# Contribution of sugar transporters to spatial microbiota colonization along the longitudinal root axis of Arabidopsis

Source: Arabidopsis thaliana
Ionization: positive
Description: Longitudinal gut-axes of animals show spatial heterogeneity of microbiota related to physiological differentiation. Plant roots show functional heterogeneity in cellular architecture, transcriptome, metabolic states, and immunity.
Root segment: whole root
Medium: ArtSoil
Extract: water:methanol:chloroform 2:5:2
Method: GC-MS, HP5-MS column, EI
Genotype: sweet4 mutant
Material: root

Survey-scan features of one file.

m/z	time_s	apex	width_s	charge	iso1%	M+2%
113.1	571	2.4e4	2	-	-	-
114.1	571	2.4e4	2	-	-	-
84.1	571	2.3e4	1	-	-	-
73.1	576	2.4e5	1	1	9	-
100.1	576	8.1e4	1	-	-	-
188.1	576	6.9e4	1	-	-	-
116.0	576	2.8e4	1	-	-	-
133.0	576	2.5e4	1	-	-	-
149.0	576	2.1e4	2	1	14	-
204.1	576	7.2e5	1	1	19	9
218.1	576	4.3e5	1	1	20	9
278.1	576	5.0e4	1	1	28	13
306.1	576	3.5e4	1	1	27	13
189.1	576	2.9e4	1	-	-	-
148.1	576	2.7e4	2	-	-	-
216.1	576	2.3e4	1	-	-	-
156.1	579	5.3e4	2	1	15	5
201.1	590	2.4e4	1	1	17	9
218.1	594	1.7e5	1	-	-	-
219.1	594	1.7e5	1	1	24	10
73.1	594	1.4e5	2	1	10	-
117.1	594	9.2e4	2	1	11	5
292.1	594	4.5e4	1	-	-	-
101.1	594	4.1e4	2	1	15	12
100.1	594	2.1e4	2	-	-	-
291.1	594	6.9e4	1	-	-	-
128.1	594	2.4e4	2	-	-	-
71.1	595	7.8e4	1	1	12	-
85.1	595	6.3e4	1	1	10	10
221.1	600	3.4e4	2	1	23	16
201.2	602	3.0e4	2	1	17	6
73.1	613	4.9e4	2	1	13	-
160.1	613	4.8e4	2	1	12	5
243.1	628	2.4e4	2	1	23	9
350.1	638	3.7e4	2	1	35	20
73.1	646	4.9e4	2	1	9	-
155.1	647	3.1e4	2	1	15	5
281.0	654	8.0e4	2	1	29	17
326.9	654	2.9e4	2	1	35	22
415.1	654	2.4e4	2	1	41	30
147.1	655	7.3e5	2	1	16	10
73.1	655	6.7e5	2	1	9	12
233.1	655	3.5e5	2	1	20	9
245.1	655	1.9e5	2	1	20	11
189.1	655	1.4e5	2	-	-	-
190.1	655	1.2e5	2	-	-	-
133.0	655	9.6e4	2	1	18	10
191.1	655	8.9e4	2	-	-	-
175.0	655	8.2e4	2	1	18	18
335.1	655	7.9e4	2	1	30	15
307.1	655	6.5e4	2	1	30	14
101.0	655	5.6e4	2	1	13	14
265.1	655	5.6e4	2	1	26	12
217.0	655	5.0e4	2	1	22	17
263.1	655	4.3e4	2	1	28	-
117.0	655	4.3e4	2	1	12	17
171.0	655	4.0e4	2	1	14	18
131.0	655	3.7e4	2	-	-	-
319.1	655	2.7e4	2	1	26	14
143.0	655	2.5e4	2	1	16	21
192.1	655	2.3e4	2	-	-	-
72.1	655	2.1e4	2	-	-	-
306.1	656	3.1e4	2	-	-	-
221.1	656	2.5e4	2	-	-	-
73.1	662	5.7e4	2	1	9	-
117.1	662	3.5e4	2	1	15	9
116.0	662	2.2e4	2	-	-	-
83.1	667	8.3e4	2	1	9	4
75.0	667	6.1e4	2	1	8	-
125.1	667	2.1e4	2	-	-	-
159.1	667	1.5e5	2	1	17	5
73.1	667	9.5e4	2	1	11	-
155.1	667	8.5e4	2	1	13	6
97.1	667	7.5e4	2	1	10	7
216.1	667	5.8e4	2	1	24	6
245.1	667	5.1e4	2	1	23	9
215.1	667	4.8e4	2	-	-	-
143.0	667	4.7e4	2	1	15	28
69.1	667	3.5e4	2	-	-	-
117.0	667	3.4e4	2	1	11	9
139.1	667	3.1e4	2	1	14	29
231.1	667	2.4e4	2	1	18	7
213.1	667	2.1e4	2	-	-	-
174.1	669	2.2e4	1	1	20	8
217.1	674	3.2e4	2	-	-	-
232.1	675	5.5e5	2	1	21	9
218.1	675	1.0e5	2	1	20	9
100.1	675	7.8e4	2	1	13	6
202.0	675	4.2e4	2	1	22	28
188.1	675	4.0e4	2	-	-	-
117.0	675	2.2e4	2	1	13	19
74.1	675	2.8e4	3	-	-	-
73.1	676	2.8e5	3	-	-	-
147.0	676	1.9e5	3	1	17	-
156.1	676	1.0e6	2	1	14	5
258.1	676	1.2e5	2	1	24	10
230.1	676	9.0e4	2	1	20	-
84.1	677	6.1e4	2	1	10	-
73.1	680	1.1e5	2	1	10	-
86.0	680	3.0e4	2	1	14	6
174.1	680	4.5e5	2	1	19	9
304.1	680	1.4e5	2	1	33	16
216.1	680	2.2e4	2	-	-	-
246.1	680	2.2e4	2	-	-	-
117.0	683	3.1e4	2	1	11	9
159.1	683	2.1e4	2	1	16	7
173.1	683	6.4e4	2	1	19	7
73.1	683	6.3e4	2	1	11	-
155.1	683	4.8e4	2	-	-	-
97.1	683	4.3e4	2	1	8	20
229.1	683	2.1e4	2	1	26	-
245.1	683	2.1e4	2	1	21	8
314.1	684	2.7e4	2	1	29	17
263.2	688	1.5e5	2	1	24	7
278.2	688	2.5e4	2	1	24	8
239.0	691	3.5e4	1	1	23	11
217.1	701	3.9e4	1	1	23	9
383.2	707	2.8e4	2	1	25	10
148.1	708	2.5e5	2	1	15	1
133.1	708	2.1e4	2	-	-	-
174.1	708	1.1e5	2	1	14	5
159.1	716	2.2e4	2	1	15	8
306.1	716	2.2e4	2	1	31	16
73.1	722	6.3e4	2	-	-	-
342.2	723	8.9e4	1	1	33	16
239.0	723	6.2e4	1	1	21	11
129.1	731	2.8e4	2	-	-	-
246.1	731	6.0e5	2	1	22	9
73.1	731	1.5e5	2	1	10	-
128.1	731	1.1e5	2	-	-	-
156.1	731	8.5e4	2	1	18	16
230.1	731	6.0e4	2	1	21	14
348.1	731	4.5e4	2	1	32	16
84.1	731	3.1e4	2	1	14	9
218.1	731	2.7e4	2	-	-	-
100.1	731	2.3e4	2	-	-	-
73.1	750	6.5e4	3	1	10	-
355.1	750	1.1e5	2	1	35	25
221.1	750	3.8e4	2	1	24	15
281.0	750	3.2e4	2	1	29	17
401.0	750	2.8e4	2	1	40	28
73.1	760	1.1e5	2	-	-	-
116.1	760	8.5e4	2	-	-	-
132.1	760	4.8e4	2	-	-	-
188.1	760	4.3e4	2	-	-	-
141.1	760	4.0e4	2	1	19	13
231.1	760	8.5e4	2	1	24	12
117.1	760	2.6e4	2	-	-	-
131.0	760	2.2e4	2	-	-	-
218.1	760	2.1e4	2	1	25	11
217.1	769	2.4e4	2	1	25	12
103.0	769	2.3e4	2	1	12	-
173.1	772	5.8e4	2	1	15	9
156.1	772	3.9e4	2	-	-	-
155.1	772	3.1e4	2	-	-	-
268.1	774	3.5e4	2	1	22	11
277.2	775	4.2e4	2	1	23	-
97.1	778	2.3e4	2	-	-	-
100.1	781	1.1e5	2	1	8	-
113.1	781	3.1e4	2	-	-	-
114.1	781	2.8e4	2	-	-	-
204.1	782	1.3e5	1	1	20	9
217.1	782	1.2e5	1	1	20	10
73.1	782	1.1e5	2	1	10	-
191.1	782	2.4e4	2	1	21	11
129.0	782	2.1e4	2	-	-	-
333.2	782	3.3e4	1	1	31	17
217.1	795	2.5e5	2	-	-	-
73.1	795	1.8e5	2	1	10	-
205.1	795	1.3e5	2	1	22	13
319.2	795	1.1e5	2	1	30	16
103.1	795	9.0e4	2	1	11	5
218.1	795	6.7e4	2	-	-	-
129.0	795	6.4e4	2	-	-	-
189.1	795	5.1e4	2	-	-	-
204.1	795	4.9e4	2	-	-	-
117.0	795	4.2e4	2	1	16	9
203.1	795	3.9e4	2	-	-	-
227.1	795	3.7e4	2	1	23	-
191.0	795	2.6e4	2	1	18	9
219.1	795	2.5e4	2	1	21	-
133.0	795	2.5e4	2	-	-	-
156.0	795	2.4e4	2	-	-	-
149.0	795	2.2e4	3	1	13	7
317.2	795	2.2e4	2	-	-	-
307.1	796	7.7e4	2	1	30	14
277.1	796	2.2e4	2	-	-	-
101.0	796	2.3e4	2	-	-	-
128.0	796	5.5e4	2	-	-	-
186.1	796	9.9e4	2	1	13	-
155.0	796	9.2e4	2	-	-	-
171.0	796	3.3e4	2	1	20	-
146.1	796	2.9e4	2	-	-	-
117.1	806	2.7e4	2	1	15	-
217.1	811	6.5e4	2	-	-	-
333.1	811	3.9e4	2	1	35	18
292.1	811	3.2e4	2	-	-	-
103.0	811	2.6e4	3	1	15	-
205.1	811	5.8e4	2	1	19	20
299.1	812	6.8e4	2	1	25	-
357.1	812	6.5e4	1	1	28	16
156.1	814	1.1e6	2	1	15	5
155.1	814	4.6e5	2	-	-	-
245.1	814	3.6e5	2	1	23	10
203.1	814	1.4e5	2	-	-	-
131.1	814	8.5e4	2	-	-	-
128.1	814	8.4e4	2	-	-	-
229.1	814	6.3e4	2	-	-	-
145.1	814	5.8e4	2	-	-	-
114.1	814	4.1e4	2	-	-	-
100.0	814	3.9e4	2	-	-	-
126.1	814	3.9e4	2	-	-	-
139.1	814	3.8e4	2	-	-	-
230.1	814	3.7e4	2	-	-	-
301.1	814	3.4e4	2	1	31	19
116.0	814	3.1e4	2	-	-	-
115.0	814	2.9e4	2	-	-	-
132.0	814	2.4e4	2	-	-	-
216.1	814	2.2e4	2	-	-	-
73.1	814	4.5e5	2	1	12	29
147.1	814	3.0e5	3	1	17	13
347.2	814	1.0e5	2	1	31	15
133.0	814	4.3e4	2	-	-	-
227.1	814	4.0e4	2	-	-	-
204.1	814	3.8e4	2	-	-	-
362.2	814	3.5e4	1	1	31	15
273.1	814	3.2e4	2	1	27	13
129.1	814	3.1e4	2	-	-	-
142.0	814	2.8e4	2	-	-	-
130.1	814	2.8e4	2	-	-	-
188.1	814	2.6e4	2	-	-	-
257.1	814	3.3e4	2	-	-	-
218.1	814	1.5e5	2	-	-	-
232.1	814	6.6e4	2	1	25	10
219.1	814	6.0e4	2	1	19	-
217.1	815	5.5e5	1	-	-	-
450.2	815	5.2e4	1	1	38	20
305.1	815	3.6e4	1	1	28	16
191.1	815	3.2e4	2	1	21	12
292.1	817	2.4e4	2	1	28	14
295.1	821	4.1e4	2	1	24	12
292.1	825	3.2e4	2	1	31	16
334.2	831	4.3e4	2	1	32	14
128.1	831	2.3e4	2	-	-	-
244.1	831	2.3e4	2	1	24	12
204.1	832	4.2e4	2	1	22	9
73.1	833	7.4e4	5	1	11	-
429.1	833	8.0e4	2	1	42	29
355.1	833	4.3e4	2	1	36	24
221.1	833	3.9e4	2	1	25	16
341.0	833	2.9e4	2	1	35	22
281.0	833	2.1e4	2	1	28	21
204.1	838	5.5e4	2	1	21	9
191.1	838	2.6e4	2	1	22	-
273.1	841	3.2e5	2	1	22	10
73.1	841	1.5e5	2	1	9	-
347.1	841	7.6e4	2	1	32	19
211.0	841	4.0e4	2	1	17	17
148.1	841	3.9e4	3	-	-	-
149.0	841	3.0e4	2	1	15	7
305.1	841	2.6e4	2	1	27	18
257.0	841	2.6e4	2	1	22	24
183.0	841	2.4e4	2	1	21	-
375.1	841	7.6e4	2	1	31	16
363.1	841	7.2e4	2	1	32	15
465.2	841	3.4e4	2	1	39	21
258.2	845	2.5e4	2	1	24	7
73.1	857	1.7e5	2	1	9	-
173.0	857	9.2e4	2	1	16	8
157.0	857	6.6e4	2	1	15	8
316.1	857	5.9e4	2	1	27	13
290.1	857	5.9e4	2	1	27	13
133.0	857	2.8e4	2	-	-	-
129.0	857	2.5e4	2	-	-	-
245.1	864	9.3e4	2	-	-	-
129.0	866	2.1e4	2	-	-	-
228.1	867	3.9e4	2	1	22	7
173.0	871	2.5e4	3	-	-	-
217.1	872	3.2e5	2	1	21	9
307.1	872	2.5e5	2	1	29	15
103.1	872	2.3e5	2	1	10	5
73.1	872	2.3e5	2	1	10	-
277.1	872	4.9e4	2	1	31	17
133.0	872	3.8e4	2	-	-	-
189.1	872	3.5e4	2	-	-	-
364.2	872	3.2e4	2	1	31	17
205.1	872	3.2e4	2	-	-	-
117.0	872	2.4e4	2	1	15	16
275.1	875	3.7e4	2	-	-	-
292.1	875	2.7e4	2	1	33	16
247.1	875	2.5e4	2	1	25	10
305.1	875	2.3e4	2	1	33	-
205.1	875	6.6e4	3	1	22	-
219.1	875	3.5e4	3	-	-	-
157.0	875	2.3e4	2	-	-	-
129.0	875	2.2e4	3	-	-	-
131.0	876	2.8e4	2	-	-	-
117.0	876	2.5e4	3	1	17	15
73.1	876	4.2e5	2	1	11	-
147.1	876	2.8e5	3	1	17	9
188.1	876	1.5e5	2	-	-	-
187.1	876	1.2e5	2	-	-	-
243.1	876	1.0e5	2	1	26	-
189.1	876	1.0e5	2	-	-	-
100.0	876	7.8e4	2	-	-	-
201.1	876	6.3e4	2	-	-	-
261.1	876	5.8e4	2	-	-	-
146.1	876	4.0e4	2	-	-	-
171.1	876	3.9e4	2	-	-	-
133.0	876	3.5e4	3	-	-	-
245.1	876	3.1e4	2	-	-	-
190.1	876	2.8e4	2	-	-	-
130.0	876	2.7e4	2	-	-	-
172.1	876	2.7e4	2	-	-	-
204.1	876	2.6e4	3	-	-	-
258.1	876	2.5e4	2	-	-	-
174.1	876	2.4e4	2	-	-	-
317.1	876	2.2e4	2	-	-	-
331.2	876	4.5e5	2	1	30	16
431.2	876	1.3e5	2	1	41	23
446.2	876	1.2e5	2	1	40	22
316.1	876	5.2e4	2	-	-	-
357.1	876	4.1e4	2	1	39	26
173.1	876	4.1e4	2	-	-	-
356.2	876	3.3e4	2	-	-	-
330.1	876	3.2e4	2	-	-	-
202.1	876	2.2e4	2	-	-	-
191.1	876	2.1e4	3	1	19	14
262.1	876	2.6e4	2	-	-	-
217.1	877	2.6e5	2	1	21	-
307.1	877	2.0e5	2	1	30	14
103.1	877	1.6e5	2	1	10	6
277.1	877	3.7e4	2	1	29	19
364.2	877	2.7e4	2	-	-	-
518.3	879	3.2e4	2	1	48	28
319.1	879	2.4e4	2	-	-	-
204.1	882	4.8e5	2	-	-	-
73.1	885	1.7e6	2	1	9	8
103.1	885	4.6e5	2	1	10	17
117.0	885	3.1e5	2	1	10	8
190.1	885	7.1e4	2	-	-	-
278.1	885	4.6e4	2	-	-	-
244.1	885	4.5e4	2	-	-	-
100.1	885	4.4e4	2	-	-	-
177.1	885	4.3e4	2	1	18	11
210.1	885	3.3e4	2	1	19	12
114.0	885	3.2e4	2	-	-	-
145.0	885	2.6e4	2	-	-	-
172.1	885	2.5e4	2	-	-	-
128.1	885	2.2e4	2	-	-	-
319.2	885	4.2e6	2	1	32	16
205.1	885	2.8e6	2	1	21	10
147.1	885	1.5e6	2	1	16	10
160.1	885	1.5e6	2	1	17	5
217.1	885	1.2e6	2	1	22	10
157.1	885	4.2e5	2	1	19	11
229.1	885	3.8e5	2	1	27	-
129.1	885	3.6e5	2	-	-	-
189.1	885	2.8e5	2	-	-	-
133.0	885	2.5e5	2	1	13	8
307.1	885	1.7e5	2	1	28	14
291.1	885	1.7e5	2	1	30	19
231.1	885	1.5e5	2	-	-	-
191.1	885	1.5e5	2	1	19	10
364.2	885	1.4e5	2	-	-	-
277.1	885	1.4e5	2	-	-	-
305.1	885	1.3e5	2	-	-	-
274.1	885	1.0e5	2	-	-	-
89.0	885	1.0e5	2	1	9	6
262.1	885	9.9e4	2	1	26	11
233.1	885	8.7e4	2	-	-	-
216.1	885	8.4e4	2	-	-	-
131.0	885	8.3e4	2	-	-	-
130.1	885	7.7e4	2	-	-	-
365.2	885	6.6e4	2	-	-	-
163.1	885	6.6e4	2	1	16	9
221.1	885	6.4e4	2	1	24	14
201.1	885	6.2e4	2	-	-	-
234.1	885	5.7e4	2	1	28	9
306.1	885	5.4e4	2	-	-	-
143.0	885	5.3e4	2	-	-	-
300.1	885	5.1e4	2	1	26	-
232.1	885	4.7e4	2	-	-	-
374.2	885	4.4e4	2	1	36	-
246.1	885	4.1e4	2	-	-	-
376.2	885	4.1e4	2	1	33	15
269.1	885	4.0e4	2	-	-	-
101.0	885	4.0e4	2	-	-	-
203.1	885	3.6e4	2	-	-	-
175.0	885	3.4e4	2	1	19	-
275.1	885	3.4e4	2	-	-	-
173.1	885	3.4e4	2	-	-	-
343.1	885	3.1e4	2	-	-	-
186.1	885	2.9e4	2	-	-	-
102.1	885	2.8e4	2	-	-	-
366.2	885	2.7e4	2	1	31	9
466.3	885	2.7e4	2	1	39	21
276.1	885	2.6e4	2	-	-	-
142.0	885	2.5e4	2	-	-	-
215.1	885	2.5e4	2	-	-	-
